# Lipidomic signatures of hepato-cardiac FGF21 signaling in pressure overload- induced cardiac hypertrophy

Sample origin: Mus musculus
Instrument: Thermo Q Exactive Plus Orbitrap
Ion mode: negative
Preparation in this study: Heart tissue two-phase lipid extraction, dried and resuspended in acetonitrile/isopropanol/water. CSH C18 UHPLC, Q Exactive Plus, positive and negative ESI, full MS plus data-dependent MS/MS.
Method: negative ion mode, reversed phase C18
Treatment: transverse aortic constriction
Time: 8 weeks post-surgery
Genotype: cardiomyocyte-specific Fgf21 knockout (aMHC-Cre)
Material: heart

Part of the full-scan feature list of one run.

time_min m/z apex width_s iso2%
16.59 385.031 7.2e4 30 -
16.61 236.930 1.7e5 99 -
16.61 327.192 6.9e4 39 -
16.61 385.011 6.4e4 110 -
16.62 726.646 6.8e4 20 -
16.62 230.988 6.6e4 5 -
16.64 191.082 1.0e5 14 -
16.64 625.050 7.9e4 45 -
16.64 212.997 7.9e4 35 -
16.64 275.141 6.6e4 11 -
16.64 471.009 6.3e4 8 -
16.64 363.010 6.3e4 33 -
16.64 358.996 6.2e4 48 -
16.64 165.066 6.0e4 8 -
16.64 527.015 5.9e4 22 -
16.64 174.828 5.8e4 8 -
16.65 207.113 7.9e4 87 -
16.65 335.014 6.0e4 35 -
16.65 296.997 5.9e4 9 -
16.66 235.145 1.0e5 95 -
16.66 679.059 6.3e4 4 -
16.66 221.093 6.3e4 14 -
16.66 298.996 5.9e4 32 -
16.67 218.877 1.1e5 10 -
16.67 164.996 6.0e4 29 -
16.69 223.108 6.2e4 15 -
16.70 746.612 1.7e5 23 -
16.70 323.014 1.2e5 311 -
16.70 233.004 1.0e5 41 -
16.70 511.040 8.4e4 148 -
16.70 647.054 7.2e4 59 -
16.70 155.864 6.5e4 10 -
16.70 639.066 6.2e4 30 -
16.70 427.021 6.0e4 28 -
16.70 707.054 6.0e4 50 -
16.70 589.032 5.8e4 45 -
16.70 591.028 5.8e4 12 -
16.70 205.009 5.8e4 25 -
16.71 219.878 1.5e5 41 -
16.71 276.992 6.5e4 43 -
